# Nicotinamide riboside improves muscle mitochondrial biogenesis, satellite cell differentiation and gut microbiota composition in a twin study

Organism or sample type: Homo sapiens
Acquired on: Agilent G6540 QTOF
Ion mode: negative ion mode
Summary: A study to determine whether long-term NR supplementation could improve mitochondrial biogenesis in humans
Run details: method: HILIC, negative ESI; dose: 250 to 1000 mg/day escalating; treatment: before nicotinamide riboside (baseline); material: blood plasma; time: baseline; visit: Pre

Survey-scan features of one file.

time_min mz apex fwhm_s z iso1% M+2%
11.93 945.012 8.6e2 23 - - -
11.93 895.000 8.3e2 23 - - -
11.94 412.992 1.2e3 7 - - -
11.94 398.998 1.2e3 40 - - -
11.94 230.988 1.2e3 26 - - -
11.94 259.001 9.2e2 7 - - -
11.94 853.001 8.4e2 14 - - -
11.95 436.994 1.2e3 15 - - -
11.95 703.001 1.1e3 76 - - -
11.96 640.999 1.2e3 39 - - -
11.96 633.000 1.2e3 53 - - -
11.96 669.002 1.2e3 75 - - -
11.96 757.005 1.0e3 26 - - -
11.96 354.994 1.0e3 4 - - -
11.96 823.012 8.7e2 10 - - -
11.96 212.995 8.1e2 18 - - -
11.97 692.994 1.2e3 7 - - -
11.97 392.994 1.2e3 6 - - -
11.97 827.007 1.1e3 42 - - -
11.97 360.990 9.4e2 10 - - -
11.97 168.991 8.2e2 10 - - -
11.98 693.004 1.2e3 4 - - -
11.98 764.998 1.1e3 10 - - -
11.98 826.998 9.8e2 9 - - -
11.98 913.006 9.1e2 18 - - -
11.98 280.990 9.0e2 9 - - -
11.98 911.009 8.4e2 44 - - -
11.98 332.991 8.3e2 4 - - -
11.98 1005.008 8.2e2 32 - - -
11.99 797.011 9.2e2 5 - - -
11.99 518.993 9.1e2 8 - - -
11.99 735.002 8.9e2 13 - - -
12.00 548.995 1.2e3 7 - - -
12.00 819.003 1.0e3 48 - - -
12.00 687.005 1.0e3 6 - - -
12.00 707.001 9.1e2 15 - - -
12.01 444.988 1.2e3 6 - - -
12.01 384.995 1.2e3 15 - - -
12.01 488.992 1.1e3 11 - - -
12.01 476.994 1.0e3 4 - - -
12.01 783.008 9.3e2 12 - - -
12.01 843.000 8.3e2 15 - - -
12.02 242.988 1.0e3 23 - - -
12.02 448.997 9.5e2 10 - - -
12.02 813.005 9.1e2 18 - - -
12.02 907.004 8.8e2 64 - - -
12.03 514.994 1.2e3 6 - - -
12.03 499.000 1.1e3 7 - - -
12.03 761.002 9.9e2 22 - - -
12.03 871.000 8.3e2 9 - - -
12.04 673.002 1.2e3 37 - - -
12.04 657.001 1.1e3 51 - - -
12.04 723.002 1.0e3 28 1 42 -
12.04 785.001 9.5e2 37 - - -
12.05 645.004 1.2e3 9 - - -
12.05 288.995 9.8e2 6 - - -
12.05 328.991 9.7e2 11 - - -
12.05 965.006 8.7e2 24 - - -
12.05 1073.013 8.0e2 12 - - -
12.05 146.987 8.0e2 13 - - -
12.06 775.000 1.0e3 31 - - -
12.06 286.988 9.8e2 15 - - -
12.06 893.008 8.0e2 12 - - -
12.07 298.995 1.2e3 76 - - -
12.07 474.999 1.2e3 6 - - -
12.07 482.999 1.1e3 17 - - -
12.07 611.003 1.1e3 4 - - -
12.07 813.009 1.0e3 3 - - -
12.07 985.006 9.4e2 14 - - -
12.07 859.009 9.3e2 26 - - -
12.07 781.008 8.8e2 22 - - -
12.07 290.992 8.6e2 6 - - -
12.07 973.006 8.4e2 40 - - -
12.07 352.998 8.3e2 5 - - -
12.07 1035.005 8.3e2 47 - - -
12.07 895.011 8.3e2 13 - - -
12.08 444.995 1.1e3 8 - - -
12.08 699.006 1.1e3 4 - - -
12.08 693.006 1.0e3 7 - - -
12.08 334.994 9.8e2 11 - - -
12.08 701.010 8.8e2 14 - - -
12.09 480.991 1.1e3 17 - - -
12.09 568.995 1.1e3 6 - - -
12.09 492.995 1.1e3 5 - - -
12.09 278.989 1.0e3 18 - - -
12.09 757.003 9.0e2 15 - - -
12.09 827.001 8.2e2 6 - - -
12.09 254.990 8.2e2 13 - - -
12.09 1025.012 7.9e2 18 - - -
12.10 322.992 1.2e3 11 - - -
12.10 873.010 9.7e2 9 - - -
12.10 651.008 8.5e2 4 - - -
12.11 823.002 1.0e3 8 - - -
12.11 829.003 9.3e2 29 - - -
12.11 504.994 9.2e2 4 - - -
12.11 917.016 8.0e2 15 - - -
12.12 324.995 1.2e3 6 - - -
12.12 590.996 1.2e3 41 - - -
12.12 468.996 1.1e3 9 - - -
12.12 633.003 1.1e3 10 - - -
